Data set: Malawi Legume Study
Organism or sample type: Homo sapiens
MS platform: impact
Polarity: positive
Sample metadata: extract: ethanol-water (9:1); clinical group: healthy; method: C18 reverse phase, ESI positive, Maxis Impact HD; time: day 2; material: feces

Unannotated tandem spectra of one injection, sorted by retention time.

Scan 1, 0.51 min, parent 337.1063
84.047|6,84.088|10,97.035|8,155.084|6,181.094|8,191.023|7,205.017|7,210.051|8,251.033|7,258.107|9,293.132|8,313.022|11,331.185|6,337.107|100

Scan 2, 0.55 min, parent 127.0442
84.965|63,102.975|5,120.972|5,124.044|11,127.045|100

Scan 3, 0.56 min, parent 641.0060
146.001|14,163.946|14,167.019|14,218.084|13,269.940|13,283.113|14,285.071|15,335.052|14,357.053|15,396.154|15,488.894|15,510.138|16,602.013|21,641.007|100

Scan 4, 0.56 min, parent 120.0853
80.056|5,97.004|7,103.059|10,120.086|100

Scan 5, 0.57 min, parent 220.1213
86.103|6,90.061|48,94.072|5,103.077|13,116.043|12,130.090|6,132.106|9,142.089|6,143.096|5,173.137|12,184.102|10,202.062|8,202.110|30,220.121|100

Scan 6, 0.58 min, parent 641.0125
187.108|23,188.968|17,248.023|19,254.924|14,278.985|15,367.166|14,430.072|14,477.114|16,478.696|16,502.463|17,597.118|15,602.013|51,617.962|18,641.004|100

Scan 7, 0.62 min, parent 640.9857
204.092|24,205.088|21,248.960|26,278.079|23,371.965|23,374.921|21,415.663|27,483.110|27,510.123|24,515.118|24,562.012|23,601.891|23,602.026|100,626.882|30

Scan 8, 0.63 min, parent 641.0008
248.925|33,267.080|25,268.933|20,272.933|18,276.900|16,289.942|21,499.102|18,510.911|17,522.311|18,602.018|100,609.823|16,622.022|23,637.475|18,641.008|43

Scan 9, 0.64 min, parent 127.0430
81.037|7,84.050|5,84.964|53,102.977|8,109.081|11,127.044|100

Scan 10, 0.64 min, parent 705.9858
83.031|11,138.052|7,309.948|7,364.982|8,398.023|7,487.944|10,563.935|7,597.950|9,602.018|7,628.817|7,644.016|100,645.013|16,685.992|7,705.985|41

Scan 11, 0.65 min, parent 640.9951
126.054|17,171.110|16,339.016|12,356.015|14,435.120|12,436.146|14,453.995|12,466.356|15,468.861|12,506.302|15,519.109|12,540.007|16,602.018|53,641.005|100

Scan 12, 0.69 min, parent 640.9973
252.934|21,256.861|21,281.020|22,290.927|27,291.923|21,298.042|23,318.005|22,391.978|21,450.213|25,503.059|21,602.009|40,622.040|23,637.977|23,640.998|100

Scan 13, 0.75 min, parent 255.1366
84.088|14,84.962|8,133.089|9,148.116|94,149.119|16,158.098|19,164.109|13,175.094|11,175.127|100,176.109|18,219.113|12,219.153|10,227.145|14,237.130|26

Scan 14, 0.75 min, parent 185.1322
84.086|7,98.065|12,99.060|10,116.074|7,125.112|13,126.098|59,133.982|7,135.982|7,153.002|7,158.974|7,168.081|11,174.050|9,181.019|11,185.132|100

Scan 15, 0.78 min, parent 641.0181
210.925|30,212.923|30,289.085|37,309.070|37,329.946|44,397.966|33,455.998|35,481.685|54,525.459|31,545.356|42,575.484|35,602.022|100,603.034|33,625.400|36

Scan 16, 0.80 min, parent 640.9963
126.066|27,195.000|21,247.934|31,326.656|17,384.030|18,415.062|17,476.349|19,487.791|19,518.000|35,542.020|17,602.012|40,612.535|17,638.013|19,641.003|100

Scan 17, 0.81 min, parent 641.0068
85.027|18,220.114|22,323.018|20,327.012|18,410.447|18,417.007|21,450.942|20,457.960|18,513.073|23,582.007|27,602.022|68,603.031|21,638.925|18,641.011|100

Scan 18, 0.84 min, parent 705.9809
144.074|17,250.945|9,270.922|10,371.111|10,396.969|10,446.018|10,510.974|12,540.022|10,562.332|11,587.492|9,602.023|15,622.035|17,644.010|100,645.021|34

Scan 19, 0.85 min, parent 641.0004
125.037|10,279.962|8,313.092|9,499.996|8,502.002|7,518.015|9,548.709|7,556.987|7,582.003|7,586.054|7,589.552|7,602.028|29,603.046|8,641.005|100

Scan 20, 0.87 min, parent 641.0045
197.066|17,248.912|16,270.030|21,284.887|17,292.927|17,439.464|18,475.975|17,497.998|20,517.061|18,540.004|20,542.004|20,602.024|60,622.036|18,641.007|100

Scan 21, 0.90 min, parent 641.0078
167.993|8,191.077|13,204.962|11,274.890|9,287.684|8,321.835|9,334.939|8,417.973|9,455.045|9,595.893|9,602.019|68,603.022|10,622.010|9,641.000|100

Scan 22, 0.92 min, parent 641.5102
120.090|33,157.055|26,168.007|21,183.951|23,199.088|20,348.706|25,351.965|29,435.530|20,526.070|23,529.485|20,582.017|29,602.015|100,617.958|36,641.505|77

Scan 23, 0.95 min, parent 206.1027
118.069|10,130.068|8,132.083|7,143.078|6,144.087|6,146.064|48,147.068|9,159.096|9,182.989|4,184.109|4,186.992|4,188.073|100,189.075|17,190.065|4

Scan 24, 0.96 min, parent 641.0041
229.956|11,243.938|11,247.940|11,398.004|18,414.456|12,488.303|11,537.405|15,573.499|12,582.022|12,601.602|16,602.024|52,623.777|11,637.967|16,641.002|100

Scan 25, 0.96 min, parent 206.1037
118.068|5,132.090|8,136.080|4,142.067|4,143.075|8,144.089|6,145.089|7,146.064|41,159.090|10,170.066|10,187.081|4,188.075|100,189.076|8,197.014|4

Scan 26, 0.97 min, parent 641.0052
261.039|14,301.236|15,343.112|33,500.001|15,507.725|18,516.823|17,582.017|14,582.062|19,589.619|15,601.958|15,602.028|56,622.030|19,635.933|18,641.003|100

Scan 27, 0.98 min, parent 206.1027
117.066|5,118.071|9,132.086|17,142.069|6,143.078|5,144.085|11,146.062|55,147.064|6,159.097|10,163.949|5,170.066|9,183.000|5,188.074|100,189.075|23

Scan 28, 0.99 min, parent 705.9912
86.103|9,204.090|10,269.048|8,272.940|7,366.915|7,392.472|12,480.252|7,489.847|9,602.025|23,622.034|9,630.987|7,642.464|10,644.011|100,645.016|12

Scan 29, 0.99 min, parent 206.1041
117.066|4,118.069|16,144.084|10,146.063|34,147.071|3,159.097|7,160.079|5,188.075|100,189.079|21

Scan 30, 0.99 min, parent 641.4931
125.998|26,230.122|20,267.953|18,316.007|22,465.961|18,492.294|22,513.909|20,517.999|36,552.450|24,573.973|19,582.005|49,601.853|21,602.016|100,637.981|20

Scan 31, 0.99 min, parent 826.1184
147.066|8,188.073|15,205.091|20,211.095|9,244.915|8,373.972|10,443.452|10,459.816|10,460.011|11,566.999|10,569.983|8,622.034|100,623.037|16,644.016|13

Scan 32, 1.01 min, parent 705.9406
204.091|7,244.925|8,290.924|7,378.806|8,384.277|8,429.274|7,512.184|9,602.019|15,607.261|8,633.090|6,644.015|100,644.987|15,645.372|7,651.278|8

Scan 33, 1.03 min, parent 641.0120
209.905|33,271.914|30,282.015|34,350.041|40,393.969|46,475.033|35,518.011|52,520.002|37,520.620|37,562.003|46,602.021|95,617.040|30,617.969|41,641.002|100

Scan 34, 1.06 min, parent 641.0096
330.999|22,331.797|19,351.955|19,482.050|18,520.010|23,542.017|21,548.250|15,551.034|17,581.947|17,597.968|16,602.020|100,603.030|35,622.025|34,641.008|81

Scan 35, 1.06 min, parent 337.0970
147.118|57,147.133|83,180.023|52,181.043|44,192.114|100,206.887|50,215.149|41,227.101|39,266.971|44,294.924|67,300.227|44,315.038|48,334.161|37,335.167|48

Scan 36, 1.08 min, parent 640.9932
205.006|14,207.960|10,247.933|13,252.939|11,274.938|10,325.001|11,393.146|12,456.987|10,518.008|14,582.011|13,602.017|46,603.018|21,609.295|11,640.999|100

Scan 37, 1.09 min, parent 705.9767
380.936|12,418.036|9,520.938|10,537.983|9,551.398|9,582.019|10,602.035|29,609.413|9,643.954|10,644.016|100,645.008|18,685.995|13,703.990|10,705.984|43

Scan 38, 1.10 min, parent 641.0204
231.998|25,252.933|24,274.942|23,306.938|24,339.754|26,364.981|27,408.812|38,420.906|26,435.987|24,490.913|28,501.569|27,552.979|35,597.964|28,602.024|100

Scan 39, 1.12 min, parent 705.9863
123.050|6,224.966|6,254.931|8,410.814|5,541.012|9,550.854|6,561.999|5,602.029|18,622.028|9,644.006|100,645.013|22,657.978|6,685.982|6,705.984|41

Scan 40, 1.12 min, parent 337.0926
118.000|78,161.046|100,188.018|62,201.971|94,216.142|66,226.106|81,232.048|78,252.058|91,269.008|88,282.922|78,294.069|91,306.063|72,312.195|62,319.293|75

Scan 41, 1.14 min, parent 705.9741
220.017|7,247.930|7,331.944|7,418.248|7,455.993|7,508.834|8,595.952|7,602.022|24,622.022|20,644.009|100,645.019|15,667.329|7,685.972|7,705.976|42

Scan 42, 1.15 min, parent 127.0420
83.981|6,84.966|86,87.000|9,92.030|7,102.975|18,127.043|100

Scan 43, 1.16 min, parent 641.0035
228.914|12,268.827|6,296.988|6,393.974|9,413.972|5,484.903|6,496.569|6,504.514|6,518.872|7,582.016|6,601.951|7,602.023|31,619.365|5,641.004|100

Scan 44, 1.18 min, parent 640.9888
246.919|20,268.884|18,298.994|19,313.337|19,331.981|19,406.206|19,435.981|20,468.926|16,488.796|19,514.443|19,602.019|52,617.970|25,637.963|20,640.994|100

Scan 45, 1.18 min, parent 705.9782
84.971|8,153.110|10,167.095|9,313.012|8,466.881|7,513.904|7,558.012|9,602.021|22,622.023|14,639.966|7,644.012|100,645.017|29,645.999|10,705.980|82

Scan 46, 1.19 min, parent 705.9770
83.023|3,173.020|4,204.977|3,257.141|4,578.336|5,602.007|5,622.035|5,641.007|3,643.910|4,644.008|100,645.018|18,646.016|6,678.960|4,705.980|49

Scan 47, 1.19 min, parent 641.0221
214.036|15,224.993|21,248.122|17,254.925|22,310.938|19,373.972|39,476.289|16,498.926|17,540.011|16,542.009|25,559.618|16,566.711|16,582.022|45,602.027|100

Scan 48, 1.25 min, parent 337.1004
145.023|59,163.059|78,172.013|78,207.123|70,215.036|97,215.071|95,225.005|100,234.897|73,259.203|81,268.049|68,303.046|84,307.122|92,308.916|65,335.202|68

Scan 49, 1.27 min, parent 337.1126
83.093|47,114.979|61,120.085|37,176.072|53,178.020|37,182.080|41,193.001|49,193.044|100,227.016|45,267.059|65,277.124|41,300.103|39,318.179|51,331.947|57

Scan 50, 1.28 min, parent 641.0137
188.007|8,245.953|7,265.928|8,278.001|13,403.271|11,414.134|8,450.039|7,458.467|8,495.870|8,519.991|14,538.012|9,602.025|41,603.027|15,641.008|100

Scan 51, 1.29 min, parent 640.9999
185.951|7,224.975|7,225.979|8,252.929|8,332.949|8,374.979|6,480.011|6,503.729|7,522.027|7,542.004|12,602.034|23,603.042|7,622.026|10,641.002|100

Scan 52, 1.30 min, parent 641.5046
168.001|12,227.962|15,242.993|12,353.937|12,389.437|16,390.111|16,395.842|24,455.999|19,492.999|15,522.001|13,563.010|12,576.333|13,602.027|100,641.513|33

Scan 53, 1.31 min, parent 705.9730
186.079|9,357.396|7,393.965|10,398.184|9,419.173|8,455.984|7,583.011|7,594.507|8,602.012|22,603.023|9,622.017|11,644.009|100,644.994|11,664.821|8

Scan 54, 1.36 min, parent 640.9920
223.940|22,404.043|23,433.994|26,453.143|25,458.001|27,481.373|23,484.829|28,518.014|31,582.021|24,584.020|23,602.017|100,603.043|47,619.981|26,622.037|33

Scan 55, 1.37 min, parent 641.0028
210.931|7,260.976|8,393.978|7,455.941|8,459.968|8,497.130|7,520.155|8,525.895|7,540.012|15,540.930|7,565.910|8,582.018|7,602.022|18,641.000|100

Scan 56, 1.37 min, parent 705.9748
138.057|5,168.069|6,231.056|5,299.096|7,407.432|6,540.868|6,582.303|7,584.250|5,602.033|12,622.031|6,644.011|100,645.011|12,646.689|6,705.983|40

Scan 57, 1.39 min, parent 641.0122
190.977|21,193.891|23,224.934|21,330.094|27,331.224|23,340.046|19,412.836|20,497.514|20,499.995|21,519.998|31,562.000|21,602.022|64,616.714|23,641.006|100

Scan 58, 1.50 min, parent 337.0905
130.092|100,147.014|92,157.039|84,242.926|72,245.115|76,253.135|72,266.981|80,292.962|100,295.012|76,305.220|96,306.949|92,310.206|80,311.194|80,330.856|84

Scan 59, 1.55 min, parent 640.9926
269.945|18,318.994|15,326.937|16,352.944|15,395.963|18,416.966|17,455.989|18,560.960|16,566.097|15,595.449|15,602.012|24,603.024|34,617.974|38,640.999|100

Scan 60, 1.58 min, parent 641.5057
251.923|34,254.023|25,331.949|32,343.987|27,351.968|23,414.965|27,452.884|26,537.992|24,582.021|35,602.037|100,603.037|38,622.023|31,622.052|38,641.504|59
